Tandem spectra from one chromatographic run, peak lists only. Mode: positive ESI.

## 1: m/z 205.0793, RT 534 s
strong (>30%): 80.9130 163.9361 166.0690
medium (5-30%): 44.9091 56.9551 89.0001 90.9870 104.9820 119.1001 123.0090 133.0470 147.0450 148.9050 161.1250 162.9211 165.1070 179.0240 189.1261
weak (<5%): 54.9681 69.0130 72.9481 83.0210 109.1361 120.9390 135.1450 148.0840 150.9400

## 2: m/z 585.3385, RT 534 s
strong (>30%): 102.0821 202.0490 216.1030 284.1981 371.2400 385.2340 485.3330
medium (5-30%): 81.0890 84.0700 128.0671 166.1640 170.0021 298.1520 302.1220 324.0930 331.1960 335.0670 341.2910 402.1910 415.2170 445.2400 449.3040 467.3550 469.1671 567.4450
weak (<5%): 169.0870 283.7780 327.9120

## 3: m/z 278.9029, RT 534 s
strong (>30%): 80.9171 149.0090
medium (5-30%): 56.9720 60.9420 82.9450 91.0000 142.9401 220.9971
weak (<5%): 219.0820

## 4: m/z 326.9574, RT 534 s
strong (>30%): 80.9071 98.9830 190.9301
medium (5-30%): 82.9620 89.0431 91.0631 121.1231 123.0440 142.9440 153.1481 163.9840 173.0330 175.0030 189.0291 200.8981 202.0800 208.9130 229.1080 231.0060 232.9841 251.0341 252.9651 258.9330 266.8371 268.9060 287.1180 298.9990 309.1960

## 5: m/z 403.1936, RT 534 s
strong (>30%): 99.0620 166.9230 221.0060 222.0701 225.0940 226.0350 239.1170 240.0400 296.0941 299.9390
medium (5-30%): 73.0600 80.9870 90.9891 123.0850 149.0030 149.9581 167.9700 171.1660 197.0520 223.0550 226.8410 228.0441 267.0970 286.9901 294.9450 295.2491 299.0031 314.1140

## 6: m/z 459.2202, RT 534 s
strong (>30%): 149.0240 166.9900 221.0400 225.0190 239.0341 299.0221
medium (5-30%): 73.0560 80.8990 91.0750 123.0610 133.0840 134.9651 143.0380 197.0730 216.2661 226.9310 244.9940 254.7820 255.1901 280.9281 285.0160 295.1211 323.0360 343.0240 355.0750 369.0790 398.9190 400.9790

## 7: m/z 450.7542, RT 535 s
strong (>30%): 80.9910 314.8940
medium (5-30%): 82.8661 98.9280 102.0750 120.0081 135.0090 138.8430 197.0490 216.1360 216.9801 230.9120 246.9270 256.7640 266.9070 270.7350 271.0940 272.8590 274.7520 276.8160 284.9790 294.8740 330.9310 333.0220 334.8820 362.9871 383.0100 392.6720

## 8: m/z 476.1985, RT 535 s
strong (>30%): 80.9570 90.9430 148.9960 150.0630 167.0960 216.9670 222.9321 226.0390 226.9910 238.9720 241.0650 284.7210 296.9820 301.1460 301.9401 343.0760 372.1750 418.8000 420.9590
medium (5-30%): 202.0780 222.1830 225.0370 240.2660 242.1800 295.1140 297.9471 411.6920 419.2131

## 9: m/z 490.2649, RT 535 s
strong (>30%): 98.8770 102.0900 123.0411 246.1841
medium (5-30%): 80.8880 84.0010 133.0800 142.9710 144.9620 148.9290 184.0600 196.9341 202.0060 216.8951 244.0881 245.8830 272.1760 313.1341 324.7770 350.0191 356.0020 390.0230 390.3960 392.3800 419.8091 420.1740 432.1740 473.1570

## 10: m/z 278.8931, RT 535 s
strong (>30%): 149.0270
medium (5-30%): 56.9621 60.9810 82.9401 90.8790 142.9260 221.0170

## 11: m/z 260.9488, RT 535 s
strong (>30%): 82.9110 134.9480 202.9440
medium (5-30%): 56.9540 97.0020 104.9260 119.1050 120.1360 123.1460 133.0770 142.8140 144.9090 149.1790 154.9560 157.0300 159.1150 160.0680 161.0730 176.9550 201.1000 215.1740 217.0061 218.9471 220.8750 233.1920 242.8960 243.2820
weak (<5%): 55.0180

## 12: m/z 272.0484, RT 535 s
strong (>30%): 57.9400 123.0380
medium (5-30%): 56.9761 66.9750 80.9660 84.0470 95.0250 99.0930 102.0530 115.0260 135.9610 140.1370 144.9930 164.0200 202.1080 213.8651 254.0010
weak (<5%): 84.9931 100.9910 104.9210 130.9381 142.9150 158.9951 171.9510 184.2330 203.1400 215.9850 237.0430

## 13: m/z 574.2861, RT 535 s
strong (>30%): 216.1440 360.1330
medium (5-30%): 81.0620 102.0210 123.0721 159.0090 298.2610 534.3390
weak (<5%): 166.0570 175.8420 254.9440 285.2170 340.9130 377.2020 394.1430

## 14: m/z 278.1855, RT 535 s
strong (>30%): 204.0190 222.0780
medium (5-30%): 57.0451 57.9660 81.0350 83.0060 97.1130 98.9621 115.0570 123.0891 126.0940 159.0250 162.0600 171.0060 202.1650 206.0800 210.1290 236.2231
weak (<5%): 60.0021 84.0770 102.0691 145.0571 163.0771 165.8510 215.9850 223.2171 235.1211 259.8190

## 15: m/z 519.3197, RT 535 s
strong (>30%): 102.0880 299.0750 334.6900 376.2230
medium (5-30%): 84.0451 123.1350 136.0190 149.0591 167.0360 184.1300 202.1210 209.1561 227.0890 239.0580 270.9191 281.0850 302.0410 324.1320 344.7150 371.1060 375.9180 383.3380 403.0201 415.0750 419.3120 461.3950 483.3160 501.3150

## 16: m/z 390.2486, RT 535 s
strong (>30%): 102.0690 123.0971 189.0850 202.0310 246.0350 285.1890 290.1590
medium (5-30%): 80.9980 84.0051 85.0691 124.0431 143.1620 144.9360 146.0500 176.0170 193.1380 203.1270 210.1180 216.0570 217.1290 228.1941 248.9961 249.9681 263.7660 318.6680 355.1020 357.0811 373.0950

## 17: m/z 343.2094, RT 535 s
strong (>30%): 123.1370 144.0680 202.9440
medium (5-30%): 56.9510 80.9800 86.0720 87.0101 88.9851 91.0371 98.9811 102.0600 130.0781 133.0930 143.0011 144.8931 150.0691 161.9261 163.9590 202.0020 216.1310 220.0331 225.9680 302.0080 327.1071
weak (<5%): 83.0201 193.0791 244.1600 260.0950

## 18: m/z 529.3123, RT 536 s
strong (>30%): 102.0861 123.1070 184.1270
medium (5-30%): 81.0140 84.0600 121.0860 132.9560 142.9201 202.1630 228.1261 246.1591 285.1870 320.9940 333.2110 335.0910 357.1050 385.0190 388.8800 389.2710 399.7031 429.0320 429.3860 438.0040 449.2910 469.0970 469.4930 482.4790 511.3310

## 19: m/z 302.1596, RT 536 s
strong (>30%): 102.0810 123.0421
medium (5-30%): 58.0031 61.9641 81.0380 99.0910 128.0991 145.0360 162.0201 202.1540
weak (<5%): 84.0340 85.0340 86.0900 176.0480 284.0651

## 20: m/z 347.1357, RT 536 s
strong (>30%): 80.9910 90.9930 102.1280 223.9680 247.0790
medium (5-30%): 61.9510 82.9320 103.1180 123.1080 124.0990 135.0850 142.9790 145.0170 170.9301 203.0090 206.0460 206.9960 210.9150 221.0090 231.0580 246.0660 269.0170 270.9700 278.9490 286.7610 287.1430 289.0180 329.2600

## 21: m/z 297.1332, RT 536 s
strong (>30%): 73.0080 91.0220 225.0660 227.0461
medium (5-30%): 54.9250 57.0750 64.9450 68.9361 74.0490 75.0540 81.0120 83.0261 84.9900 93.0301 97.0770 123.0770 133.1091 134.9440 160.9510 165.0750 170.9390 225.9861 228.9810 238.9950 279.0950 281.0760 282.7460 283.0630

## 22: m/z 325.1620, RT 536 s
strong (>30%): 56.9330 80.9710 82.9870 123.1470 144.9910 189.0200 202.0281 206.9301 267.0031 307.1130
medium (5-30%): 85.0670 95.0221 102.0271 121.0100 132.9971 135.0351 141.0020 143.0631 148.9770 158.9231 164.9211 193.1510 236.9600 257.1160 262.0600 265.0730 271.0660 289.1060

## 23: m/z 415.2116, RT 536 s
strong (>30%): 119.0471 142.9120 344.9810
medium (5-30%): 73.0680 81.0220 83.0101 90.9510 123.1011 137.0020 193.0291 209.0520 217.1490 220.8430 226.9131 234.8980 255.1241 278.9840 288.7831 289.1281 296.9560 347.1511 355.0320 356.9870
weak (<5%): 144.9581 176.9700 212.9430 215.0960 285.2310

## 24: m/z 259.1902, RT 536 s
strong (>30%): 56.9481 80.9750 82.9420 101.0201 111.0091 123.1210 133.0880 142.9380 159.0140 175.0711 191.0320 199.0320 213.1381 215.0160 217.2100
medium (5-30%): 55.0301 91.0580 92.9691 95.1221 99.1020 104.9180 117.9551 119.0350 120.9551 128.8980 140.8801 147.0231 241.2440

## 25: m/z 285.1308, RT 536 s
strong (>30%): 80.9501
medium (5-30%): 57.0221 82.9530 84.0330 90.8730 99.0080 102.0840 123.0660 142.1241 143.0980 144.0720 149.0170 158.9680 202.0830 217.0310 267.2170 269.0140
weak (<5%): 54.9870 62.9690 71.0601 85.0750 88.0321 172.9080 203.0830 225.0411 226.9300 244.8530 270.9520

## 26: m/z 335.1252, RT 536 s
strong (>30%): 80.9290 82.8671
medium (5-30%): 90.9471 120.9810 124.1440 135.0650 140.9140 143.0860 144.8990 146.9510 149.0460 168.9471 171.0860 198.8741 202.0950 203.1211 214.8740 216.9450 218.8930 241.0420 247.1330 267.0740 274.7150 275.1251 276.9330 285.1580 299.1081 317.1220

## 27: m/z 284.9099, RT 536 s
strong (>30%): 80.9211
medium (5-30%): 84.0701 85.0710 88.0740 90.9071 99.0360 123.0631 142.0070 143.0460 145.0761 148.9780 202.1230 217.0670 243.0091 266.9181 268.9270
weak (<5%): 54.9580 56.9560 62.9940 69.0980 83.0260 102.0880 125.0121 144.1200 188.9371 226.8501

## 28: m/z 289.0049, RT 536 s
strong (>30%): 90.9250 148.0500 166.0040
medium (5-30%): 80.9761 82.9230 88.0341 99.0960 123.1190 145.0300 168.9230 170.9750 188.9780 220.8540 229.0350
weak (<5%): 54.9390 105.0630 158.8390 164.9510 186.9340 202.1870 230.9350 270.7631 271.2120

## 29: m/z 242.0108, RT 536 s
strong (>30%): 86.0770 126.0820 157.9451 160.0590 167.9750 175.9210 216.0780
medium (5-30%): 57.8941 81.0400 83.0381 88.0400 98.9930 99.9701 101.0930 114.0500 128.0161 142.0110 158.9810 163.9990 185.9891 197.8670 214.0680 223.9130 234.1971
weak (<5%): 104.9531 115.0090 139.8930 143.1460

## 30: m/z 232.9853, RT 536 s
strong (>30%): 56.9381 96.9751 105.0090 133.0311 152.9701 159.0050 173.0251 176.9740 205.0540 215.0820
medium (5-30%): 58.9900 69.0141 78.9561 80.9710 82.9400 84.9091 93.1240 119.1040 121.0330 123.0500 131.1620 135.0701 148.9621 174.8060 175.1510 186.9140 187.2350 223.0770

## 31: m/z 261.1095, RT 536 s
strong (>30%): 80.9680 134.9651
medium (5-30%): 82.9050 144.9840 176.9000 200.9710 202.9230 218.9500 243.1880
weak (<5%): 104.9770 123.0840 143.0310 149.0280 158.9490 173.0340

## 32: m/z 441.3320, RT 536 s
strong (>30%): 99.0260 441.3340
medium (5-30%): 80.9461 102.0770 123.1360 140.0300 184.1430 202.1370 216.0941 345.7731 352.0851
weak (<5%): 57.9760 119.0971 132.8940 181.0040 193.0811 234.1280 241.0521 259.1960 285.2160 291.1010 300.9930 314.9460 315.2840 334.6920 341.0280 341.3770 383.2650

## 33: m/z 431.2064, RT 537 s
strong (>30%): 90.9851 119.0550 158.9361 216.0611 217.0981 226.9480
medium (5-30%): 73.0770 80.9720 98.9630 115.1520 117.0351 123.1240 124.1190 133.0541 135.0250 177.0240 208.9940 210.9901 343.0920 360.9930
weak (<5%): 83.1070 102.0070 107.1470 148.9180 159.9880 242.1221 255.0210 372.8720

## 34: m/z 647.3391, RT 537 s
strong (>30%): 123.0510 216.1320 433.1490 647.3380
medium (5-30%): 80.9410 176.1011 177.1880 181.8811 202.0851 246.1891 291.1250 386.2700 433.7980 449.2160 459.3320 486.1901 511.1131 513.0470
weak (<5%): 197.0770 264.0390 322.7681 345.0510 416.1511 473.1481 499.1150 512.5600 527.7061 540.3300

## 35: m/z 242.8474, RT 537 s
strong (>30%): 102.1111 123.0920 143.1060
medium (5-30%): 54.8941 56.9511 62.0071 67.0560 81.0201 83.0760 85.0881 95.0500 103.0210 106.9160 116.0610 144.9801 158.8980 169.0060 184.9970 193.0670 201.9280 212.9711
weak (<5%): 57.9890 64.9101 121.0870 128.0991 183.0430 187.0441 225.1890

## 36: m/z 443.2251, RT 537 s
strong (>30%): 221.1220 238.9550 443.2280
medium (5-30%): 73.0331 80.9560 82.9460 91.0011 102.0800 123.1181 132.9920 135.0130 143.0100 148.9751 166.9860 171.0480 181.1341 184.7780 216.1641 230.8851 237.1201 249.0410 255.0460 285.0540 299.0140 343.2310 355.1660 369.1630 385.0910

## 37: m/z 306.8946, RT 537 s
strong (>30%): 80.9611 90.9391 121.0690 170.9070 191.0401 247.0921 248.9821
medium (5-30%): 64.9480 82.9191 83.9660 99.1060 123.1290 132.9691 135.0881 144.9840 148.9180 158.8771 164.9851 168.9280 187.0610 188.9620 199.0520 202.1160 208.7890 213.0081 228.8470 264.9410 289.1070

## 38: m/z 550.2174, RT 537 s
strong (>30%): 149.0590 166.9330 220.9070 222.0640 223.0810 225.0300 226.0620 226.8750 239.0970 240.1110 241.1420 242.1141 298.1150 371.1471 372.0410
medium (5-30%): 73.0081 91.0170 123.0820 168.0670 296.1731 299.0870 300.0560 301.1280 301.8810 358.9620 369.9911 485.1280 495.0760

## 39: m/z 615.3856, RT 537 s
strong (>30%): 102.1130 123.1670 184.1590 216.1380 245.9661 314.3231 401.2110
medium (5-30%): 80.8860 100.1080 115.0650 200.1700 202.0260 221.1220 242.1861 255.1360 279.0010 284.2950 298.2451 357.1830 358.2010 371.2530 383.8981 415.1781 421.3650 436.3070 483.5060 515.4980 547.1321

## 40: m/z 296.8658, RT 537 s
strong (>30%): 90.9880 227.0650
medium (5-30%): 54.9260 64.9490 72.9721 75.0080 80.9560 82.9420 92.9750 133.1040 161.0270 171.0110 185.0220 209.0921 225.0771 226.1800 228.1580 228.9890 238.8310 280.9650 283.0990
weak (<5%): 62.8890 164.9550 210.8360 237.0690 239.2081 265.1090 268.9931

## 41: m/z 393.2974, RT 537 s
strong (>30%): 81.0430 102.0930 123.1190 142.9801 193.0950 202.0730 216.2130 250.1701
medium (5-30%): 83.0190 84.0661 97.0030 99.0341 111.1340 113.0631 132.9900 141.9941 145.0361 150.9101 158.9760 208.9531 209.9240 228.2001 245.0200 272.1160 284.1861 287.1970 302.1260 376.1151

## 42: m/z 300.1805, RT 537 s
strong (>30%): 86.0991 123.1141
medium (5-30%): 56.9341 81.0660 85.1140 102.0871 112.0950 114.9960 143.0660 159.0491 168.1230 176.0480 193.1240 202.1270 216.1071 250.1190 282.1710
weak (<5%): 58.0181 84.1070 95.0851 245.1320

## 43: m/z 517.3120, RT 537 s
strong (>30%): 102.0900 123.0910 200.1420 220.9410 225.0680 238.9530 257.1071 302.1700 449.3920
medium (5-30%): 90.9861 137.0740 143.0331 168.0860 202.0430 216.0571 219.0690 226.9811 255.0081 285.0221 295.2220 311.0100 328.1431 355.0721 384.4380 417.1800 437.2971 453.2590 470.0800

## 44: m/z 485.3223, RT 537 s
strong (>30%): 102.0751 184.1821
medium (5-30%): 123.1180 202.1580 284.2690 302.3020 385.2810
weak (<5%): 84.0051 128.1071 285.1340

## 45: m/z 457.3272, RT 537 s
strong (>30%): 102.1000 123.1100 184.0920 201.9870
medium (5-30%): 81.0680 84.0871 86.0641 102.9910 124.1141 143.0320 156.1931 158.9820 209.0350 251.1040 277.1910 284.1070 284.7861 285.2200 327.2470 328.1840 334.8370 335.3670 357.1870 371.1090 399.2970 406.8860 407.3170 439.1131

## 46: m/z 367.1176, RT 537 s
strong (>30%): 80.9540 203.0300 226.0470 243.9980 270.8810
medium (5-30%): 58.9351 82.9951 84.9331 90.9840 105.0060 123.0780 134.9600 163.0080 170.9901 187.1070 190.9530 193.0481 231.0421 235.1040 240.9370 248.7310 249.1241 250.8750 289.0150 291.0040 299.0800 306.9310 308.9520

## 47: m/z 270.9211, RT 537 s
strong (>30%): 80.9171 105.0270 135.1120
medium (5-30%): 57.0041 57.9530 82.9520 85.0120 90.9300 95.0810 98.9890 116.9780 123.0711 142.0211 142.8790 144.9630 164.9700 188.9700 197.0961 201.9711 202.9680 211.0630 213.0490 220.9200 225.0191 229.0190 242.8580 243.2101 253.1770

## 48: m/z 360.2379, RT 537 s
strong (>30%): 102.0331 123.1581 159.0640 216.1230
medium (5-30%): 61.9490 72.9940 81.0140 85.0040 98.9621 100.0460 115.0330 163.0121 164.1080 176.1010 184.1890 220.0090 260.0790 342.0201
weak (<5%): 58.9060 88.0201 101.0201 128.0350 160.0320 161.9700 166.0071 202.1290 202.9581 218.9750

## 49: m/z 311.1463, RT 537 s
strong (>30%): 221.0271 225.0390 239.1140
medium (5-30%): 73.0461 80.9240 91.0701 135.0290 174.9230 184.9750 227.0210 230.9861 242.9070
weak (<5%): 57.0680 64.9360

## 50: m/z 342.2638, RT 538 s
strong (>30%): 73.0350 81.0240 86.0710 91.0000 123.0791 300.0431
medium (5-30%): 57.9901 69.0570 71.0200 73.9770 83.0680 83.9660 84.9421 88.0670 92.0080 99.0450 100.0260 102.1231 112.1190 161.9810 184.1350 201.0520 202.0720 218.0760 242.2400 281.9450 324.0220 325.9321

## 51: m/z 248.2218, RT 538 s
strong (>30%): 106.1070
medium (5-30%): 56.9941 58.0170 69.0640 81.0571 83.9880 88.0480 88.9851 142.1021 159.8940 174.0791 175.0051 188.0710 188.8311 201.8100 204.0230 212.0991 222.0031 229.9370
weak (<5%): 69.9571 130.8831 165.9440 171.8120 176.8470 192.2031 195.1920 225.0430 231.0290

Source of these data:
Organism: Homo sapiens
MS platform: Orbitrap Eclipse
Sample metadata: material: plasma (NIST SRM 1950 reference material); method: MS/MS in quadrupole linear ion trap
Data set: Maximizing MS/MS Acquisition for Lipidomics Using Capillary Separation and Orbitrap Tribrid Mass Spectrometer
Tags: lipidomics, nanoLC, tribrid instrument
